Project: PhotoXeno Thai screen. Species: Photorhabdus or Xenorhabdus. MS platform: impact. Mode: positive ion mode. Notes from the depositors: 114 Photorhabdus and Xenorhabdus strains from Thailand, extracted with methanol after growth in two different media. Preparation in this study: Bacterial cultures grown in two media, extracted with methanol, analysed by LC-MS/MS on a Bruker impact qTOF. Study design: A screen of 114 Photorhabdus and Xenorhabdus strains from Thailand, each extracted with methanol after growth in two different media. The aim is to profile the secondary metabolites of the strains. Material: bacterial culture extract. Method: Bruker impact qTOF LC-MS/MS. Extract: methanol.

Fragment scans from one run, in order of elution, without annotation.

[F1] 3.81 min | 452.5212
<masses>452.5232 279.1367 406.2110 450.2234 187.1074 432.2338 449.2233 245.1137 437.1873 408.2123</masses>
<heights>1000 913 479 422 419 194 170 168 152 149</heights>

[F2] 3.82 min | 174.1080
<masses>144.0802 143.0735 117.0695 115.0527 145.0837 132.1010 103.0523 128.0594 130.0658 105.0692</masses>
<heights>1000 148 130 104 85 78 69 63 63 45</heights>

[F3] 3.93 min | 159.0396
<masses>144.0811 103.0533 117.0566 143.0722 115.0532 117.0685 155.0594 116.0604 145.0836 131.0489</masses>
<heights>1000 553 380 339 276 207 167 144 136 135</heights>

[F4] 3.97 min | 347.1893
<masses>189.1346 130.0858 172.1081 303.2021 128.1063 244.1544 112.0858 190.1373 144.0806 98.0590</masses>
<heights>1000 412 255 187 122 116 88 72 54 47</heights>

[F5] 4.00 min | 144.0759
<masses>115.0531 117.0567 144.0795 103.0538 128.0493 116.0472 142.0660 116.0595 105.0432 129.0440</masses>
<heights>1000 968 866 297 162 148 146 136 134 92</heights>

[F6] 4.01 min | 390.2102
<masses>151.0862 235.1076 217.0973 139.0859 181.0975 188.1065 105.0688 236.1109 390.2128 207.1131</masses>
<heights>1000 877 422 330 316 176 137 134 117 95</heights>

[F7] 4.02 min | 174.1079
<masses>132.1009 115.0536 128.0496 117.0701 144.0803 128.0596 130.0624 143.0702 103.0535 105.0711</masses>
<heights>1000 890 823 811 774 708 561 555 445 408</heights>

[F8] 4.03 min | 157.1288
<masses>144.0792 115.0522 143.0724 117.0564 117.0680 103.0523 118.0644 155.0621 116.9776 116.0601</masses>
<heights>1000 602 489 400 312 204 202 182 146 134</heights>

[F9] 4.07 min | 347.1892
<masses>189.1346 130.0854 172.1079 173.1074 147.0912 159.0918 173.0716 303.2018 244.1550 201.0664</masses>
<heights>1000 401 283 277 215 211 158 154 121 110</heights>

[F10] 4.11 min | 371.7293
<masses>371.7329 134.0271 240.0687 144.0805 122.0266 133.0860 356.1230 175.1183 196.0937 239.0522</masses>
<heights>1000 897 565 551 488 476 409 406 289 279</heights>

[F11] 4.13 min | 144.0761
<masses>115.0529 117.0566 103.0534 117.0680 128.0483 142.0649 116.0599 127.0541 118.0722 119.0341</masses>
<heights>1000 501 407 369 206 175 172 127 125 107</heights>

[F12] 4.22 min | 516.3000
<masses>256.1660 157.0975 261.1445 129.1015 185.1648 148.0595 213.1600 257.1689 369.2493 360.2140</masses>
<heights>1000 657 623 489 421 269 210 190 156 105</heights>

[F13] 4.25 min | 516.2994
<masses>256.1660 261.1449 129.1016 157.0968 185.1653 213.1589 148.0619 369.2493 257.1690 211.1442</masses>
<heights>1000 670 616 554 382 192 154 151 149 133</heights>

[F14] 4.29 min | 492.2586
<masses>144.0798 448.2498 309.0899 136.0752 271.1221 263.1377 229.1169 201.1225 129.1015 449.2492</masses>
<heights>1000 803 582 457 433 414 361 339 329 324</heights>

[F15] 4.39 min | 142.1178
<masses>115.0531 117.0564 128.0484 116.0520 118.0603 103.0534 127.0525 129.0456 126.0464 133.9138</masses>
<heights>1000 840 317 201 192 119 78 78 68 68</heights>

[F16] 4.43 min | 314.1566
<masses>105.0688 144.0800 120.0793 237.1120 141.0905 195.1015 225.1114 209.1175 110.0584 311.1956</masses>
<heights>1000 524 435 392 363 318 316 286 243 225</heights>

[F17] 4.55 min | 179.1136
<masses>151.1228 105.0684 152.1278 95.0593 125.1055 136.0739 103.0542 117.0684 96.0667 106.0718</masses>
<heights>1000 910 300 234 208 151 142 131 116 115</heights>

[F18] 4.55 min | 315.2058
<masses>184.0962 315.2091 144.0807 158.0824 166.0862 128.1061 185.1001 120.0800 164.0937 148.0748</masses>
<heights>1000 615 317 166 161 154 118 116 111 104</heights>

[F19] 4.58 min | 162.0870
<masses>120.0798 103.0534 144.0809 143.0713 115.0534 97.0750 105.0690 117.0548 117.0702 127.0539</masses>
<heights>1000 831 512 324 318 193 174 147 142 141</heights>

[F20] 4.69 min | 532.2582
<masses>288.0825 173.0557 201.1228 373.1709 401.1650 127.0495 145.0600 355.1617 216.0975 289.0857</masses>
<heights>1000 567 356 279 210 167 136 130 128 122</heights>

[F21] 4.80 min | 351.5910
<masses>345.9211 346.2535 339.9165 129.1015 340.2476 349.2634 144.0804 334.2417 170.0810 188.0916</masses>
<heights>1000 590 511 492 352 268 231 146 127 108</heights>

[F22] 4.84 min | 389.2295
<masses>136.9736 144.0796 149.0228 120.0790 154.9853 134.0260 102.0363 181.0968 250.1555 128.0694</masses>
<heights>1000 746 403 223 222 180 171 164 147 143</heights>

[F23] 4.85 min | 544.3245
<masses>544.3284 409.2930 227.1039 144.0807 312.2287 217.1176 99.0902 120.0806 215.1396 199.1796</masses>
<heights>1000 930 762 749 718 709 661 652 630 612</heights>

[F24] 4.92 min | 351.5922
<masses>311.0599 329.0701 349.7592 144.0800 175.0062 345.9196 349.2626 166.0321 193.0174 129.1015</masses>
<heights>1000 708 532 511 493 363 338 330 293 205</heights>

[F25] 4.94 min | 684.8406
<masses>244.1308 550.8900 120.0798 684.8456 529.1509 295.1604 682.3311 229.1564 144.0791 314.1662</masses>
<heights>1000 272 230 219 212 208 194 180 177 177</heights>

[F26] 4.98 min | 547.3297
<masses>133.0857 129.1013 144.0803 526.3958 175.1179 525.8961 177.1121 147.1116 185.1010 507.2701</masses>
<heights>1000 678 512 385 380 355 233 201 181 162</heights>

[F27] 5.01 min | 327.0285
<masses>144.0800 324.2276 174.9955 105.0688 139.0860 165.0003 196.0940 136.0754 237.0350 208.1446</masses>
<heights>1000 435 281 239 225 215 196 195 172 171</heights>

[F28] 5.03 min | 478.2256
<masses>158.0813 268.9931 159.0849 433.2593 162.9840 476.2133 327.0868 225.0034 287.0023 357.0967</masses>
<heights>1000 183 115 95 90 89 72 65 62 55</heights>

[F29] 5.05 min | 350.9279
<masses>350.9310 129.1016 316.9604 344.9275 324.7131 328.9649 317.2108 345.2599 329.2164 321.7131</masses>
<heights>1000 266 206 191 170 170 159 128 125 112</heights>

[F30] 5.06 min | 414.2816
<masses>396.2733 386.2698 396.9420 402.2773 390.2699 408.2810 360.2654 390.9359 386.9386 402.9455</masses>
<heights>1000 397 253 239 173 124 116 85 83 67</heights>

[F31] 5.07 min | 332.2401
<masses>189.0404 272.1144 253.0203 271.0289 161.0455 129.1011 144.0804 147.1120 116.9667 130.0869</masses>
<heights>1000 378 239 177 159 145 108 97 88 86</heights>

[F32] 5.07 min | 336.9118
<masses>335.1457 189.0403 297.0705 272.1146 315.0807 161.0454 129.1019 336.9086 130.0855 190.0436</masses>
<heights>1000 646 251 245 152 133 95 90 78 75</heights>

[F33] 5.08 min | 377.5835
<masses>360.2663 375.0842 350.9303 360.9359 351.2660 297.0718 315.0809 144.0790 185.1662 245.1307</masses>
<heights>1000 644 353 283 222 187 175 169 158 144</heights>

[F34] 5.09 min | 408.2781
<masses>392.1920 374.1810 392.2734 360.2660 393.1949 231.1472 382.2714 392.9433 396.2732 406.2329</masses>
<heights>1000 215 189 185 161 110 81 77 73 69</heights>

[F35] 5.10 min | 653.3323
<masses>653.3361 539.8948 540.3972 540.9003 129.1018 132.1006 133.0847 396.2711 104.0515 349.1196</masses>
<heights>1000 810 610 251 245 158 101 84 77 76</heights>

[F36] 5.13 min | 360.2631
<masses>360.2659 354.9261 354.2627 129.1013 348.9193 355.2581 356.2657 95.0844 357.1682 342.9119</masses>
<heights>1000 81 76 66 33 29 25 16 15 13</heights>

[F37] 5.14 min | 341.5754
<masses>133.0856 144.0783 129.1012 122.0649 155.0690 166.0908 197.1089 177.1118 297.0705 339.1758</masses>
<heights>1000 816 556 476 360 327 310 289 276 270</heights>

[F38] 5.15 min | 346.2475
<masses>268.9922 344.2631 346.2522 342.7462 162.9838 287.0020 144.0809 225.0016 343.2498 194.0309</masses>
<heights>1000 708 654 573 545 538 482 447 432 390</heights>

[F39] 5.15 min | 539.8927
<masses>539.8960 360.2670 129.1013 356.2651 493.2628 531.3852 475.8504 494.2638 299.1100 354.9250</masses>
<heights>1000 377 112 92 57 47 42 42 39 39</heights>

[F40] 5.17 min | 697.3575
<masses>697.3593 539.8946 540.3958 133.0838 376.1979 421.0694 360.2664 150.0541 388.2558 129.1011</masses>
<heights>1000 64 28 26 19 17 14 13 13 13</heights>

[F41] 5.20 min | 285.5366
<masses>153.1384 133.0309 144.0798 229.1005 97.0746 154.1426 221.0911 105.0701 283.1458 283.1987</masses>
<heights>1000 402 176 143 134 79 51 49 45 44</heights>

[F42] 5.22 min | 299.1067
<masses>144.0804 299.1105 213.0733 195.0634 127.0362 129.1014 145.0835 128.0704 104.0514 105.0696</masses>
<heights>1000 884 618 427 116 113 102 101 96 89</heights>

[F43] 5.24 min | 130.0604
<masses>103.0527 105.0429 95.0477 102.0442 105.0690 104.0476 99.9624 106.0509 111.0221 107.0880</masses>
<heights>1000 195 167 138 118 102 89 85 81 73</heights>

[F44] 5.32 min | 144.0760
<masses>115.0532 144.0798 117.0570 142.0642 127.0535 128.0490 116.0568 118.0605 103.0543 129.0509</masses>
<heights>1000 854 744 252 168 150 135 94 81 35</heights>

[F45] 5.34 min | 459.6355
<masses>423.9519 413.9477 429.9547 258.1333 435.9608 387.9450 447.9662 453.9685 413.3599 424.2867</masses>
<heights>1000 776 645 554 494 475 433 431 406 377</heights>

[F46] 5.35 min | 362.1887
<masses>133.0859 102.0665 144.0808 129.1013 362.1921 124.0800 155.0977 177.1106 215.1377 360.2662</masses>
<heights>1000 737 733 678 563 442 281 263 214 203</heights>

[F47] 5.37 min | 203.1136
<masses>144.0802 143.0723 117.0689 115.0533 145.0836 155.0598 127.0536</masses>
<heights>1000 169 157 100 99 61 31</heights>

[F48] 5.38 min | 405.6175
<masses>387.9442 377.9407 393.9476 388.2788 381.9389 351.9375 382.2746 378.2758 392.2808 399.9514</masses>
<heights>1000 403 348 313 203 200 154 137 127 123</heights>

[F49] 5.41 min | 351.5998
<masses>345.9319 324.9660 129.1015 317.7138 325.2171 329.7193 321.9659 333.9720 317.9641 346.2650</masses>
<heights>1000 972 866 788 741 689 528 459 390 363</heights>

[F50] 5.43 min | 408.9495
<masses>360.9381 396.9454 361.2717 386.9425 397.2795 387.9449 402.9492 387.2768 133.0857 129.1016</masses>
<heights>1000 917 604 492 411 281 263 250 193 189</heights>

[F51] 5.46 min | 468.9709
<masses>360.9384 166.0864 361.2723 120.0800 325.1223 307.1122 365.9443 104.0518 432.9538 396.9474</masses>
<heights>1000 687 598 348 264 112 102 86 82 73</heights>

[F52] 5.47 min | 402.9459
<masses>360.9384 361.2727 133.0857 144.0774 355.2669 166.0893 386.9414 354.9342 395.2256 365.9447</masses>
<heights>1000 703 154 127 114 82 76 71 69 68</heights>

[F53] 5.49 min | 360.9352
<masses>360.9379 355.2644 354.9343 349.2591 129.1017 355.9320 349.9247 343.9171 97.1001 357.1840</masses>
<heights>1000 185 109 72 68 28 17 10 9 8</heights>

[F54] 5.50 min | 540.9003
<masses>540.9031 129.1016 360.9383 532.3920 361.2736 532.8926 476.8562 531.8981 477.3583 166.0861</masses>
<heights>1000 68 54 35 35 24 22 19 13 11</heights>

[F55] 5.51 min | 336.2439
<masses>129.1011 316.9786 144.0808 270.9574 336.2477 120.0805 285.8743 162.0931 271.2061 317.2309</masses>
<heights>1000 875 861 640 626 442 409 405 405 315</heights>

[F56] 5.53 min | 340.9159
<masses>120.0796 270.9564 150.0579 162.0918 340.9175 338.2422 297.9620 129.1029 271.2062 298.2113</masses>
<heights>1000 992 955 939 899 886 628 622 592 525</heights>

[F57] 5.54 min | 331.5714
<masses>253.0212 144.0804 316.9798 270.9558 271.0322 129.1012 271.2079 134.9785 279.8629 116.9665</masses>
<heights>1000 740 585 567 563 446 391 355 307 223</heights>

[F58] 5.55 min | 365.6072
<masses>361.9406 361.2729 355.9319 129.1015 359.9371 362.2739 360.9380 360.2691 349.9270 170.0811</masses>
<heights>1000 601 539 450 420 370 364 223 214 150</heights>

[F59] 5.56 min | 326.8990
<masses>129.1010 253.0209 144.0805 166.0866 120.0804 271.0323 104.0513 152.9459 132.0812 309.9597</masses>
<heights>1000 950 925 920 843 708 450 410 338 315</heights>

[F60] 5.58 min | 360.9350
<masses>360.9382 355.2646 354.9345 129.1018 349.2596 355.9320 349.9254 343.9177 356.2648 97.1003</masses>
<heights>1000 169 106 64 62 25 14 11 6 6</heights>

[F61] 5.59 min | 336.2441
<masses>120.0797 166.0859 150.0582 129.1013 144.0798 146.0638 104.0518 162.0922 197.1287 270.9574</masses>
<heights>1000 859 738 662 558 496 418 406 370 370</heights>

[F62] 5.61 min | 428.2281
<masses>428.2305 360.9380 361.2715 287.1056 144.0795 133.0854 129.1010 413.2812 177.1127 355.2646</masses>
<heights>1000 380 310 211 198 180 95 88 86 84</heights>

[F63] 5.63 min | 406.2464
<masses>360.9381 133.0856 361.2710 253.0217 144.0799 102.0662 129.1018 271.0318 120.0800 155.0992</masses>
<heights>1000 679 590 393 331 312 308 280 269 234</heights>

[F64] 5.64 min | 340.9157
<masses>338.2439 339.2467 144.0804 129.1019 270.9550 197.1281 340.9181 329.9740 146.0636 327.0978</masses>
<heights>1000 281 157 150 91 66 55 53 50 48</heights>

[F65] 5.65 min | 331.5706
<masses>144.0809 129.1019 170.0830 130.0655 253.0201 315.9672 271.0295 128.0701 329.1853 328.9142</masses>
<heights>1000 608 516 478 470 395 391 345 245 225</heights>

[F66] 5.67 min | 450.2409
<masses>450.2440 166.0904 144.0769 133.0857 447.2365 360.9377 188.1036 447.7372 448.2299 210.1165</masses>
<heights>1000 44 43 42 35 35 34 24 23 20</heights>

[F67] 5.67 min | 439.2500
<masses>133.0855 144.0768 166.0897 177.1129 188.1031 210.1167 420.9529 155.0993 421.2863 221.1385</masses>
<heights>1000 836 740 543 391 299 271 202 197 191</heights>

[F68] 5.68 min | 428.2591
<masses>133.0852 287.1064 144.0806 102.0666 177.1122 155.0990 124.0801 360.9383 146.0928 412.9446</masses>
<heights>1000 913 515 445 394 373 344 238 211 183</heights>

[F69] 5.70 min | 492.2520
<masses>492.2547 176.0738 208.0802 102.0361 449.2318 360.9363 481.2611 133.0862 489.2454 445.3343</masses>
<heights>1000 65 54 38 36 28 27 25 23 23</heights>

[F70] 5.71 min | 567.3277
<masses>133.0857 286.1568 360.9380 177.1132 564.9033 554.3347 361.2724 565.4036 331.1793 567.3339</masses>
<heights>1000 709 661 450 323 300 268 166 153 151</heights>

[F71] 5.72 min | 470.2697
<masses>133.0852 144.0767 166.0898 177.1124 188.1031 461.2683 210.1169 232.1289 254.1431 422.2855</masses>
<heights>1000 765 644 556 401 301 284 255 198 170</heights>

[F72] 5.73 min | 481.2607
<masses>441.9604 204.0701 431.9555 268.9932 435.9562 447.9631 133.0856 396.2813 432.2874 442.2940</masses>
<heights>1000 911 703 591 588 437 410 408 404 403</heights>

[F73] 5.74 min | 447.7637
<masses>133.0852 102.0663 124.0802 155.0990 177.1120 144.0800 146.0938 129.1019 111.0724 168.1080</masses>
<heights>1000 604 455 206 184 156 150 149 99 57</heights>

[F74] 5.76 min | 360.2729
<masses>360.2744 129.1019 354.2711 323.9673 354.9348 355.2644 276.2043 324.2182 336.2233 331.7203</masses>
<heights>1000 282 118 99 78 76 71 65 53 49</heights>

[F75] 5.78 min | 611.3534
<masses>133.0853 177.1120 283.1754 243.1223 221.1380 195.1227 327.2009 239.1483 175.0974 134.0890</masses>
<heights>1000 359 98 97 92 82 82 79 69 65</heights>

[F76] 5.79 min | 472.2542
<masses>133.0853 177.1120 472.2561 102.0663 124.0799 155.0987 146.0930 199.1254 221.1384 129.1009</masses>
<heights>1000 374 353 348 294 270 164 146 146 72</heights>

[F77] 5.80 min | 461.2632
<masses>133.0848 129.1013 405.9513 144.0778 364.9474 406.2808 397.2817 177.1116 439.9626 166.0908</masses>
<heights>1000 708 693 531 433 414 403 373 365 346</heights>

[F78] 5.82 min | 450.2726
<masses>405.9505 406.2862 129.1018 395.9485 133.0857 411.9568 399.9460 144.0792 400.2809 417.9568</masses>
<heights>1000 474 310 261 234 184 179 168 164 146</heights>

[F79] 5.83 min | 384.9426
<masses>309.1780 360.2739 384.9449 360.9398 144.0800 243.1152 369.9409 361.2733 356.2727 308.9748</masses>
<heights>1000 970 934 904 685 465 459 432 352 332</heights>

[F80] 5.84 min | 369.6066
<masses>363.9362 129.1017 364.2698 357.9298 358.2629 143.1173 171.1125 95.0846 257.1981 260.1960</masses>
<heights>1000 591 537 263 249 141 94 82 75 72</heights>

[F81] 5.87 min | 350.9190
<masses>211.1441 144.0804 350.9222 129.1015 212.1457 347.1795 145.0839 328.7219 320.9665 333.2239</masses>
<heights>1000 642 202 156 115 101 77 69 62 59</heights>

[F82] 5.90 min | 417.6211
<masses>401.9509 369.9444 391.9474 149.0227 402.2847 395.9462 396.2795 407.9555 415.2787 256.1076</masses>
<heights>1000 603 559 542 497 301 289 282 278 273</heights>

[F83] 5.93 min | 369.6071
<masses>363.9357 364.2693 129.1019 365.9446 357.9312 366.2790 358.2625 354.2476 344.2453 360.2506</masses>
<heights>1000 666 528 334 277 263 224 179 103 97</heights>

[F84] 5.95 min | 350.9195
<masses>211.1441 144.0804 129.1023 193.1332 212.1472 342.9854 343.2377 310.2311 338.7471 309.9795</masses>
<heights>1000 498 103 98 91 90 78 59 58 35</heights>

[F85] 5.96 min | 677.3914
<masses>133.0852 177.1121 221.1380 239.1486 195.1221 283.1757 113.0591 175.0964 287.1483 327.2022</masses>
<heights>1000 385 97 96 95 82 79 79 75 72</heights>

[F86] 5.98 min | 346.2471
<masses>129.1014 338.7474 318.2395 334.2455 333.9968 268.9927 346.2515 338.9950 150.0585 309.9810</masses>
<heights>1000 929 627 593 449 417 401 375 356 341</heights>

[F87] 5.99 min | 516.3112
<masses>133.0858 177.1124 155.0989 365.9456 102.0658 124.0801 146.0929 221.1388 199.1267 355.9694</masses>
<heights>1000 489 350 254 251 240 184 166 157 121</heights>

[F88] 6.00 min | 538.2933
<masses>133.0851 177.1119 155.0985 538.2968 102.0663 124.0795 199.1252 221.1381 146.0929 243.1512</masses>
<heights>1000 493 317 313 281 259 240 218 139 128</heights>

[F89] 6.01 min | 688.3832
<masses>274.1410 133.0851 177.1121 547.9125 553.9096 554.4141 554.9104 688.3914 481.2636 365.9439</masses>
<heights>1000 647 369 200 194 181 165 156 143 138</heights>

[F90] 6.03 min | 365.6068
<masses>359.9364 360.2683 129.1015 353.9309 354.2662 363.9338 358.2646 257.1978 348.2543 339.9153</masses>
<heights>1000 598 510 315 213 150 88 71 62 60</heights>

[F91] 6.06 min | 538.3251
<masses>133.0855 177.1124 102.0657 155.0987 146.0932 199.1249 517.9420 124.0797 221.1380 131.0690</masses>
<heights>1000 405 293 268 167 154 130 123 123 94</heights>

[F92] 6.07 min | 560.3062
<masses>133.0853 177.1125 155.0988 102.0664 124.0801 221.1389 199.1258 560.3082 146.0930 243.1516</masses>
<heights>1000 479 326 233 218 213 207 196 99 94</heights>

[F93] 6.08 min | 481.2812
<masses>133.0853 177.1120 481.2823 155.0696 239.1482 221.1366 415.2577 124.0800 135.0719 283.1732</masses>
<heights>1000 412 235 132 115 114 112 111 101 100</heights>

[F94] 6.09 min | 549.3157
<masses>547.2919 547.6274 133.0853 545.6196 177.1110 144.0772 545.9532 481.2627 545.2866 102.0364</masses>
<heights>1000 876 360 182 124 123 97 93 91 78</heights>

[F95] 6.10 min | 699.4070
<masses>133.0854 177.1123 455.3252 491.8338 155.0693 131.0693 492.3351 211.1439 456.3215 693.9581</masses>
<heights>1000 375 269 247 215 211 196 189 140 138</heights>

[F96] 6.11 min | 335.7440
<masses>171.1492 260.1968 147.1123 185.1645 213.1600 129.1017 199.1443 130.0856 172.1525 261.1999</masses>
<heights>1000 778 745 606 542 416 353 271 124 113</heights>

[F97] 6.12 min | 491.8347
<masses>491.8369 185.1285 133.0852 284.1967 388.2559 256.2023 275.1713 487.3233 213.1592 177.1122</masses>
<heights>1000 418 204 184 153 128 112 94 92 85</heights>

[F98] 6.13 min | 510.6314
<masses>133.0851 177.1121 283.1752 134.0891 175.0966 195.1230 239.1498 327.2015 221.1384 371.2280</masses>
<heights>1000 429 89 86 81 80 80 74 70 65</heights>

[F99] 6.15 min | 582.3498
<masses>133.0852 177.1117 155.0989 102.0667 221.1385 124.0797 199.1248 146.0932 265.1641 399.7751</masses>
<heights>1000 563 324 309 302 243 215 116 105 89</heights>

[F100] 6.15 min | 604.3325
<masses>133.0852 604.3348 177.1123 102.0662 155.0984 124.0798 221.1384 199.1259 146.0942 243.1521</masses>
<heights>1000 880 441 236 233 219 196 183 108 99</heights>
